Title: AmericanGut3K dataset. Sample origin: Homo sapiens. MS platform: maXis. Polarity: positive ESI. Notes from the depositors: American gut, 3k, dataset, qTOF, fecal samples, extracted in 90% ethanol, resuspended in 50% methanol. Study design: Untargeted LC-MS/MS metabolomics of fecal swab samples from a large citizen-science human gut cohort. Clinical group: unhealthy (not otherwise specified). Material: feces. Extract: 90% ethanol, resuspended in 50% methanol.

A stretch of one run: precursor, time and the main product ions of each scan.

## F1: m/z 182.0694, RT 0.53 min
91.051, 5 | 97.967, 21 | 103.034, 6
105.033, 6 | 113.957, 6 | 119.049, 28
121.066, 4 | 123.045, 23 | 125.962, 9
136.033, 5 | 136.050, 6 | 136.075, 100
138.054, 4 | 139.045, 5 | 141.954, 8
155.080, 4 | 159.971, 9 | 160.964, 5
165.052, 89 | 166.058, 6 | 177.976, 6
180.012, 5

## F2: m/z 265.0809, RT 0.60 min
122.064, 5 | 127.999, 3 | 132.104, 5
133.031, 6 | 150.058, 14 | 152.055, 3
165.061, 6 | 171.076, 7 | 172.077, 3
182.043, 3 | 217.074, 3 | 219.078, 12
219.109, 4 | 221.075, 3 | 228.116, 3
237.067, 3 | 241.017, 4 | 265.077, 100

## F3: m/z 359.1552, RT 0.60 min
118.076, 3 | 127.077, 3 | 128.030, 4
128.068, 3 | 143.080, 5 | 145.058, 6
155.080, 6 | 173.048, 3 | 173.091, 3
187.106, 100 | 188.104, 6 | 189.072, 4
201.123, 6 | 208.999, 3 | 214.097, 3
217.100, 3 | 224.103, 4 | 243.095, 3
244.129, 11 | 252.102, 9 | 270.107, 11
359.155, 22

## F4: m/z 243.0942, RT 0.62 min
84.041, 5 | 86.060, 15 | 141.063, 7
197.091, 30 | 198.097, 2 | 225.086, 100
226.087, 8 | 243.096, 22

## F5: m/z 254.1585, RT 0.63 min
119.038, 4 | 122.097, 3 | 124.081, 2
137.043, 3 | 149.111, 2 | 165.129, 3
167.116, 10 | 168.121, 2 | 194.128, 17
195.112, 38 | 196.113, 14 | 203.865, 3
214.073, 2 | 225.082, 2 | 236.141, 3
237.139, 2 | 243.002, 2 | 246.023, 2
254.160, 100

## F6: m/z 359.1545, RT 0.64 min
117.067, 4 | 127.050, 7 | 127.085, 15
155.047, 4 | 182.987, 4 | 186.984, 6
187.107, 100 | 188.069, 4 | 188.117, 7
213.903, 4 | 224.096, 10 | 244.134, 8
247.025, 4 | 270.104, 5 | 321.007, 4
323.152, 5 | 341.147, 14 | 342.048, 4
342.152, 5 | 357.169, 6 | 357.228, 5
359.160, 30

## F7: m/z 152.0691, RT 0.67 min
82.065, 3 | 89.059, 4 | 107.067, 6
109.051, 5 | 110.050, 6 | 118.031, 6
129.031, 6 | 142.019, 5 | 147.032, 4
152.068, 100

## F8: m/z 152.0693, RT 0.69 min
96.988, 1 | 101.067, 1 | 110.059, 16
111.063, 1 | 128.017, 1 | 135.030, 1
136.007, 2 | 136.033, 4 | 141.047, 2
152.069, 100

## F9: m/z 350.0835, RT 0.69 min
152.062, 4 | 174.051, 35 | 175.058, 5
185.019, 2 | 193.046, 2 | 207.051, 2
208.022, 5 | 244.003, 3 | 288.986, 3
307.038, 2 | 307.117, 2 | 314.032, 2
330.142, 3 | 331.054, 2 | 348.191, 3
350.084, 100

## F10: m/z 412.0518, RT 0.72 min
86.064, 8 | 125.065, 11 | 144.981, 11
149.019, 12 | 173.991, 9 | 191.019, 19
208.027, 100 | 209.030, 13 | 226.037, 42
244.046, 11 | 250.035, 20 | 251.005, 9
262.039, 11 | 278.037, 11 | 304.039, 12
308.050, 10 | 328.099, 8 | 333.994, 8
366.049, 10 | 366.349, 13 | 384.059, 77
402.069, 19

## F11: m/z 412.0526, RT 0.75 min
86.064, 9 | 116.076, 10 | 126.980, 10
133.027, 7 | 190.013, 25 | 202.016, 7
207.007, 7 | 208.025, 61 | 226.035, 46
250.038, 18 | 268.045, 10 | 278.039, 14
296.042, 23 | 306.014, 7 | 322.067, 19
324.039, 14 | 338.056, 14 | 366.041, 22
384.060, 100 | 385.063, 16 | 396.191, 7
402.073, 46

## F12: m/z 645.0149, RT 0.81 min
152.068, 42 | 154.017, 20 | 278.027, 12
281.078, 17 | 287.135, 19 | 319.111, 17
321.108, 19 | 322.065, 21 | 328.107, 17
350.089, 16 | 368.911, 14 | 383.012, 18
384.067, 16 | 394.031, 14 | 429.031, 23
450.463, 17 | 469.851, 12 | 506.550, 21
509.176, 13 | 510.555, 20 | 567.639, 19
645.012, 100

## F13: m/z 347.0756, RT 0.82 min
99.002, 2 | 109.893, 4 | 110.040, 2
141.016, 3 | 147.080, 3 | 152.069, 100
153.072, 8 | 159.029, 5 | 162.996, 3
174.051, 17 | 185.053, 3 | 190.021, 3
208.024, 5 | 209.033, 4 | 227.031, 3
238.040, 2 | 300.046, 5 | 300.173, 2
328.099, 14 | 339.049, 3 | 340.104, 3
344.917, 4

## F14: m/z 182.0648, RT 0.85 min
97.967, 26 | 113.960, 4 | 124.947, 4
130.969, 3 | 131.963, 4 | 136.073, 4
136.935, 4 | 137.134, 6 | 139.959, 4
141.957, 16 | 142.949, 4 | 143.976, 5
152.006, 3 | 153.955, 4 | 154.068, 4
157.971, 4 | 159.968, 31 | 165.039, 3
165.071, 4 | 182.066, 100

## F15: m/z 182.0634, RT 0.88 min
84.958, 3 | 88.927, 4 | 97.967, 15
113.959, 9 | 115.976, 4 | 124.999, 5
131.971, 3 | 134.987, 4 | 136.928, 5
140.011, 4 | 140.048, 5 | 140.066, 4
140.946, 5 | 141.963, 18 | 142.954, 4
156.978, 7 | 157.956, 4 | 159.970, 27
160.968, 3 | 165.078, 4 | 167.042, 8
182.065, 100

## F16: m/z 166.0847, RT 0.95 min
84.958, 11 | 120.079, 100 | 121.082, 4
125.966, 3 | 125.982, 9 | 131.052, 3
143.995, 2 | 146.937, 3 | 147.962, 4
149.059, 6 | 162.003, 2 | 166.084, 44

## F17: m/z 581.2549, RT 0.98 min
137.045, 12 | 174.049, 5 | 174.878, 6
191.920, 5 | 194.130, 10 | 195.113, 39
212.139, 5 | 227.042, 5 | 228.215, 6
254.161, 100 | 255.168, 28 | 256.006, 6
296.043, 5 | 306.918, 5 | 332.976, 6
337.992, 7 | 354.955, 7 | 383.171, 5
402.071, 6 | 415.928, 5 | 496.978, 7
535.589, 7

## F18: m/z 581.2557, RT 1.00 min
127.077, 6 | 167.117, 7 | 194.122, 12
195.111, 35 | 196.045, 11 | 204.989, 5
222.002, 5 | 226.039, 10 | 237.130, 5
238.132, 5 | 254.161, 100 | 254.206, 9
255.163, 12 | 255.987, 6 | 274.092, 5
284.942, 5 | 290.010, 5 | 296.045, 5
339.999, 5 | 366.044, 6 | 384.071, 6
453.523, 5

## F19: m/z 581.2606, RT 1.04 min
97.026, 2 | 98.057, 3 | 152.072, 8
167.116, 5 | 194.102, 3 | 194.126, 8
195.113, 32 | 196.116, 4 | 205.990, 3
208.026, 3 | 226.043, 4 | 237.130, 2
253.986, 3 | 254.160, 100 | 255.163, 11
256.174, 3 | 286.020, 3 | 350.080, 7
366.056, 5 | 443.948, 2 | 482.974, 3
533.585, 4

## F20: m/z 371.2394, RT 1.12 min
91.076, 5 | 102.017, 7 | 118.083, 20
127.086, 7 | 150.057, 5 | 167.106, 8
181.094, 5 | 195.113, 22 | 246.979, 5
247.934, 5 | 254.080, 5 | 254.158, 100
255.152, 6 | 256.168, 6 | 301.862, 7
305.999, 14 | 306.990, 5 | 311.155, 6
314.085, 5 | 330.772, 5 | 359.253, 5
371.243, 21

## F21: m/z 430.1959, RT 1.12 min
116.070, 7 | 127.085, 5 | 141.039, 9
148.994, 13 | 173.089, 6 | 187.071, 15
187.102, 42 | 190.014, 7 | 197.021, 7
208.028, 15 | 244.091, 5 | 244.131, 43
259.200, 11 | 267.986, 6 | 269.972, 7
317.197, 6 | 341.232, 7 | 345.937, 7
387.984, 7 | 430.191, 100

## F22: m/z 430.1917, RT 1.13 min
98.974, 10 | 130.089, 9 | 152.070, 21
159.077, 19 | 172.104, 11 | 176.966, 8
187.105, 34 | 188.104, 7 | 193.101, 14
195.107, 14 | 210.933, 9 | 226.116, 7
244.131, 13 | 333.141, 9 | 360.328, 10
361.014, 8 | 391.134, 11 | 410.014, 10
412.176, 8 | 418.801, 11 | 428.156, 8
430.189, 100

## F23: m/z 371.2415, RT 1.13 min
99.986, 7 | 118.084, 61 | 131.072, 6
172.004, 6 | 194.132, 19 | 195.110, 40
196.115, 13 | 208.029, 7 | 211.108, 7
235.005, 6 | 237.126, 7 | 242.032, 8
251.992, 10 | 254.160, 100 | 255.164, 28
266.069, 10 | 269.974, 7 | 295.021, 7
305.997, 7 | 334.919, 8 | 334.999, 8
371.242, 25

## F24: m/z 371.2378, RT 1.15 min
118.084, 32 | 153.050, 5 | 167.115, 12
171.069, 5 | 186.082, 5 | 190.017, 5
195.110, 23 | 196.115, 4 | 208.027, 5
221.038, 5 | 230.977, 7 | 248.031, 4
250.006, 7 | 254.162, 100 | 255.168, 7
272.060, 7 | 283.260, 6 | 293.047, 7
345.065, 8 | 347.201, 7 | 354.166, 5
371.237, 29

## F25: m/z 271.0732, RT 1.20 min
112.020, 6 | 113.059, 5 | 140.015, 100
165.991, 5 | 166.031, 20 | 167.016, 4
182.026, 82 | 190.035, 6 | 196.971, 5
197.089, 8 | 208.001, 6 | 208.043, 55
209.041, 9 | 225.078, 7 | 226.066, 7
227.061, 5 | 235.047, 7 | 238.794, 6
253.070, 7 | 254.048, 30 | 269.067, 5
271.074, 48

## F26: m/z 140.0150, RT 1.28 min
95.974, 3 | 96.044, 20 | 112.023, 4
113.965, 4 | 118.942, 9 | 140.016, 100

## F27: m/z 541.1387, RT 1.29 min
140.015, 39 | 145.000, 12 | 166.033, 11
182.028, 24 | 209.044, 8 | 233.038, 9
254.049, 15 | 271.076, 100 | 271.123, 12
271.998, 8 | 272.077, 14 | 273.071, 10
311.005, 8 | 319.028, 8 | 331.027, 8
351.950, 10 | 379.453, 12 | 385.021, 8
406.849, 15 | 465.426, 9 | 487.784, 8
488.904, 8

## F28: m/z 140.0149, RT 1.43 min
95.971, 3 | 96.043, 15 | 106.998, 5
111.964, 3 | 112.021, 6 | 113.961, 7
136.958, 4 | 140.014, 100

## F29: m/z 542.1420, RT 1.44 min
140.019, 11 | 156.079, 4 | 166.031, 4
182.000, 5 | 182.025, 20 | 183.029, 8
183.129, 4 | 184.017, 4 | 194.989, 5
208.046, 8 | 225.071, 4 | 254.020, 5
256.040, 5 | 271.073, 100 | 272.075, 14
290.828, 5 | 304.974, 4 | 315.038, 6
345.929, 7 | 388.174, 4 | 460.960, 5
482.546, 5

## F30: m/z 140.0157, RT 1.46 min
84.054, 8 | 96.044, 14 | 112.017, 6
113.964, 6 | 116.963, 9 | 126.958, 5
134.961, 7 | 140.014, 100

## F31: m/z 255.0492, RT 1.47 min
125.070, 4 | 140.015, 2 | 167.116, 12
194.127, 4 | 195.111, 100 | 196.114, 12
237.134, 4

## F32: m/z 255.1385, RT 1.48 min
125.069, 10 | 140.012, 2 | 167.117, 15
194.126, 6 | 195.111, 100 | 196.114, 8
237.136, 4

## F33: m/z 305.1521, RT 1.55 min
86.096, 28 | 88.102, 3 | 111.117, 4
151.040, 7 | 161.985, 5 | 166.030, 4
166.087, 4 | 182.025, 5 | 184.099, 8
201.003, 4 | 201.123, 100 | 202.130, 4
203.129, 3 | 208.085, 4 | 229.113, 35
230.103, 3 | 254.037, 5 | 265.046, 4
283.059, 5 | 286.137, 4 | 286.295, 5
305.152, 10

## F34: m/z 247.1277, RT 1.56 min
86.095, 44 | 132.101, 35 | 155.118, 6
174.114, 6 | 183.118, 5 | 201.069, 7
201.124, 81 | 202.128, 19 | 224.935, 7
229.112, 7 | 247.124, 100

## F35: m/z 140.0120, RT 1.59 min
95.977, 3 | 96.042, 10 | 116.969, 6
126.960, 3 | 134.012, 2 | 140.014, 100

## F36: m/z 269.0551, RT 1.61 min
140.015, 100 | 141.019, 3 | 149.005, 2
166.030, 12 | 182.026, 50 | 190.027, 2
208.041, 23 | 225.067, 10 | 227.050, 2
254.045, 13

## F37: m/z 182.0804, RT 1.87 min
90.947, 5 | 97.968, 10 | 108.023, 4
108.042, 19 | 109.048, 3 | 113.964, 7
128.936, 4 | 139.959, 4 | 140.067, 7
141.959, 19 | 152.954, 3 | 159.970, 3
165.053, 4 | 177.976, 3 | 182.078, 100

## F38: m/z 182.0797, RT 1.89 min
95.049, 5 | 97.967, 5 | 106.062, 4
108.042, 40 | 109.047, 5 | 109.982, 3
113.960, 5 | 118.945, 5 | 129.974, 5
131.971, 4 | 140.066, 4 | 141.954, 7
150.058, 11 | 159.963, 10 | 164.067, 3
182.078, 100

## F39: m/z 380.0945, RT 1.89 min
131.002, 10 | 133.056, 7 | 160.999, 5
179.014, 9 | 182.082, 6 | 204.060, 48
273.108, 7 | 287.065, 11 | 287.109, 9
288.072, 9 | 294.932, 5 | 299.097, 9
310.158, 7 | 314.178, 6 | 342.017, 7
344.364, 6 | 345.090, 7 | 351.062, 12
361.826, 9 | 378.204, 8 | 380.092, 100

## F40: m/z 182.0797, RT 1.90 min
84.956, 2 | 97.969, 2 | 108.041, 25
113.959, 3 | 117.036, 3 | 125.048, 3
139.117, 2 | 140.070, 9 | 141.921, 3
141.956, 15 | 143.977, 3 | 147.071, 3
150.058, 3 | 151.064, 3 | 157.972, 4
159.949, 4 | 160.974, 3 | 182.080, 100

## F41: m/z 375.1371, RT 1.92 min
86.093, 5 | 95.047, 5 | 108.042, 6
112.989, 6 | 165.014, 7 | 182.053, 6
182.081, 100 | 183.088, 12 | 201.126, 17
205.012, 7 | 210.059, 7 | 216.118, 7
229.042, 6 | 261.952, 9 | 284.983, 7
316.946, 8 | 356.196, 6 | 358.100, 8
359.182, 6 | 359.839, 7 | 360.350, 6
373.238, 7

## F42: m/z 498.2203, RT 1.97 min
128.089, 11 | 171.111, 10 | 193.987, 10
217.118, 28 | 220.033, 10 | 221.005, 11
225.086, 22 | 228.145, 13 | 274.138, 100
341.162, 10 | 362.052, 13 | 365.207, 13
374.138, 10 | 379.160, 10 | 391.085, 14
420.028, 15 | 432.075, 15 | 443.461, 13
476.187, 15 | 480.213, 21 | 496.214, 10
498.222, 48

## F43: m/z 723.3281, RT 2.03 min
129.080, 6 | 132.004, 6 | 143.079, 6
155.080, 6 | 171.073, 32 | 233.161, 6
268.103, 7 | 268.136, 9 | 280.086, 6
286.137, 13 | 425.113, 6 | 438.193, 8
456.207, 10 | 491.032, 7 | 550.141, 7
553.268, 23 | 574.208, 11 | 583.492, 6
610.294, 7 | 652.544, 7 | 721.286, 7
723.329, 100

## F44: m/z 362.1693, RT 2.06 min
86.059, 6 | 86.095, 21 | 121.024, 6
127.050, 7 | 132.067, 6 | 143.080, 19
155.080, 10 | 168.090, 8 | 171.072, 20
189.086, 100 | 189.117, 13 | 190.089, 12
240.133, 14 | 245.094, 7 | 252.117, 7
254.897, 7 | 268.128, 42 | 269.126, 12
281.052, 6 | 286.130, 10 | 292.033, 9
297.151, 7

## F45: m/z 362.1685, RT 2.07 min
86.058, 22 | 86.094, 9 | 114.055, 6
127.087, 12 | 143.080, 9 | 171.077, 29
177.095, 11 | 189.087, 100 | 190.089, 10
190.125, 8 | 201.125, 6 | 240.135, 15
268.126, 29 | 269.124, 7 | 286.142, 12
297.104, 6 | 297.150, 11 | 325.148, 14
335.169, 6 | 341.142, 10 | 360.132, 8
362.166, 12

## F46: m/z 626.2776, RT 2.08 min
155.076, 5 | 183.074, 3 | 187.106, 13
245.932, 6 | 246.921, 4 | 266.933, 3
267.937, 3 | 269.941, 3 | 272.937, 3
287.944, 4 | 331.954, 4 | 351.953, 3
357.169, 5 | 414.969, 3 | 454.233, 17
455.226, 6 | 476.991, 4 | 540.999, 5
622.033, 10 | 623.034, 100 | 624.029, 18
626.277, 48

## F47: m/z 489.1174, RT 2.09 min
166.032, 28 | 182.021, 7 | 184.021, 7
188.070, 15 | 189.775, 8 | 194.025, 11
205.098, 17 | 208.042, 58 | 210.034, 8
211.102, 10 | 225.068, 9 | 226.066, 11
227.078, 12 | 269.085, 7 | 271.072, 18
286.139, 11 | 295.071, 25 | 296.071, 21
313.081, 100 | 314.089, 12 | 373.162, 9
455.234, 6

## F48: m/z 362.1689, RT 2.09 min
86.058, 14 | 86.096, 3 | 127.087, 5
132.064, 3 | 143.079, 11 | 155.081, 5
171.073, 23 | 189.086, 100 | 190.089, 10
211.107, 5 | 240.134, 5 | 254.130, 7
265.080, 4 | 268.129, 54 | 286.141, 12
324.651, 10 | 325.152, 7 | 341.146, 7
342.153, 3 | 343.159, 7 | 353.161, 3
362.171, 7

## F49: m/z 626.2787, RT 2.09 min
155.083, 6 | 187.106, 10 | 228.133, 5
245.936, 5 | 269.935, 8 | 311.946, 5
357.175, 5 | 365.140, 5 | 381.140, 5
413.984, 5 | 440.174, 4 | 441.173, 4
454.228, 18 | 456.978, 5 | 478.992, 5
479.985, 4 | 541.005, 8 | 622.039, 7
623.030, 100 | 623.973, 4 | 624.035, 20
626.276, 55

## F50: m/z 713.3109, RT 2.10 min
155.080, 13 | 157.061, 7 | 187.080, 6
187.105, 9 | 249.054, 6 | 260.085, 6
282.109, 8 | 325.154, 7 | 355.158, 6
357.138, 6 | 409.126, 7 | 412.189, 7
454.193, 11 | 454.227, 23 | 455.236, 7
461.531, 7 | 511.252, 11 | 527.214, 9
528.213, 6 | 643.831, 6 | 668.258, 6
713.310, 100

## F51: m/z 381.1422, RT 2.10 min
143.120, 7 | 159.971, 4 | 165.037, 4
182.089, 5 | 188.073, 6 | 210.236, 6
213.065, 6 | 230.051, 5 | 239.999, 5
243.042, 7 | 249.067, 6 | 260.085, 4
297.108, 9 | 298.109, 7 | 305.371, 5
308.126, 4 | 310.070, 6 | 321.071, 5
323.101, 6 | 359.437, 5 | 362.660, 8
381.143, 100

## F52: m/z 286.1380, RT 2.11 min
82.072, 5 | 85.040, 4 | 113.033, 7
113.102, 8 | 115.082, 5 | 141.014, 4
141.101, 35 | 142.106, 6 | 145.058, 4
145.103, 5 | 169.097, 26 | 170.100, 6
171.105, 4 | 190.046, 4 | 211.106, 100
212.111, 15 | 245.063, 4 | 255.102, 6
263.899, 4 | 269.017, 4 | 273.045, 5
286.140, 34

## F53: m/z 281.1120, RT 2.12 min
86.050, 3 | 88.041, 3 | 120.079, 86
120.108, 3 | 121.085, 13 | 129.066, 3
131.046, 3 | 146.112, 4 | 149.062, 9
166.085, 76 | 167.087, 11 | 169.100, 3
170.916, 4 | 189.108, 9 | 190.094, 4
192.061, 3 | 235.071, 3 | 235.105, 97
236.110, 17 | 264.099, 5 | 279.135, 3
281.110, 100

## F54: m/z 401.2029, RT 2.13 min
115.959, 10 | 123.050, 9 | 127.085, 16
132.066, 10 | 153.051, 11 | 155.082, 59
169.098, 10 | 205.094, 9 | 215.138, 45
216.138, 9 | 226.162, 11 | 227.090, 9
272.157, 100 | 273.160, 13 | 292.168, 10
304.099, 12 | 304.967, 10 | 312.205, 9
366.981, 8 | 376.992, 11 | 398.428, 9
401.202, 59

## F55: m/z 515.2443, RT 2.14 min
104.103, 7 | 127.088, 8 | 133.060, 12
155.080, 40 | 181.105, 6 | 182.042, 6
187.109, 7 | 189.083, 61 | 190.091, 6
196.057, 6 | 197.089, 6 | 215.138, 24
216.137, 12 | 244.095, 8 | 255.983, 7
272.158, 62 | 273.164, 9 | 275.069, 7
297.156, 6 | 298.140, 7 | 423.246, 6
515.245, 100

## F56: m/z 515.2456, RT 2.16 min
153.063, 7 | 189.086, 11 | 202.081, 11
211.089, 6 | 215.138, 31 | 220.017, 6
254.112, 8 | 254.151, 10 | 262.129, 6
272.155, 16 | 314.041, 7 | 316.194, 7
325.134, 6 | 380.134, 7 | 428.144, 8
452.712, 10 | 462.168, 6 | 469.910, 9
473.982, 6 | 493.066, 8 | 497.223, 7
515.246, 100

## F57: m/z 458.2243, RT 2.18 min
127.085, 21 | 141.067, 7 | 155.077, 18
159.075, 14 | 171.071, 5 | 187.069, 17
187.148, 5 | 199.042, 9 | 215.139, 24
244.122, 7 | 254.110, 5 | 272.159, 48
273.124, 5 | 293.026, 4 | 307.080, 5
315.139, 5 | 333.112, 6 | 359.252, 5
393.903, 5 | 417.195, 5 | 455.167, 6
458.229, 100

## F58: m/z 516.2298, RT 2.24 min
127.084, 21 | 155.079, 41 | 181.061, 8
184.027, 7 | 203.058, 7 | 205.106, 7
215.137, 50 | 216.133, 16 | 217.079, 16
272.158, 63 | 273.171, 14 | 285.079, 9
285.118, 11 | 286.096, 11 | 372.110, 13
401.188, 9 | 403.182, 12 | 404.181, 11
405.028, 11 | 481.185, 8 | 498.224, 11
516.233, 100

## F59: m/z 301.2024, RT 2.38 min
89.058, 24 | 133.085, 27 | 177.110, 14
221.137, 2 | 239.148, 3 | 283.174, 100
284.177, 13 | 285.177, 3

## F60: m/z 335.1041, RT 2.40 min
119.082, 6 | 121.080, 6 | 135.045, 9
163.022, 5 | 163.070, 6 | 169.212, 5
187.150, 7 | 197.122, 8 | 233.066, 5
238.764, 7 | 244.069, 5 | 248.077, 10
250.937, 7 | 275.114, 20 | 290.127, 5
293.052, 8 | 293.887, 8 | 306.163, 7
312.934, 7 | 316.082, 6 | 333.116, 100
335.106, 35

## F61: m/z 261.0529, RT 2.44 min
93.921, 5 | 102.051, 5 | 110.070, 3
114.036, 29 | 115.018, 6 | 115.051, 3
115.089, 3 | 126.035, 3 | 129.026, 4
130.062, 4 | 140.993, 4 | 165.068, 3
172.039, 9 | 183.077, 3 | 210.055, 6
215.047, 100 | 216.047, 15 | 217.044, 4
235.984, 4 | 236.973, 3 | 243.970, 3
261.053, 33

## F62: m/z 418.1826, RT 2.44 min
86.057, 12 | 99.089, 5 | 140.022, 5
144.032, 5 | 147.051, 5 | 156.009, 6
156.101, 4 | 189.086, 100 | 190.095, 9
202.078, 5 | 202.103, 11 | 226.924, 6
229.031, 5 | 235.021, 5 | 258.083, 5
283.983, 5 | 304.090, 6 | 313.201, 7
351.916, 5 | 396.098, 6 | 398.869, 6
418.189, 9

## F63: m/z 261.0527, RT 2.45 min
87.025, 12 | 111.096, 3 | 114.037, 21
137.067, 2 | 158.163, 3 | 160.042, 3
165.066, 6 | 209.847, 2 | 215.047, 100
216.053, 16 | 216.110, 2 | 217.041, 3
232.031, 2 | 244.051, 2 | 261.052, 40
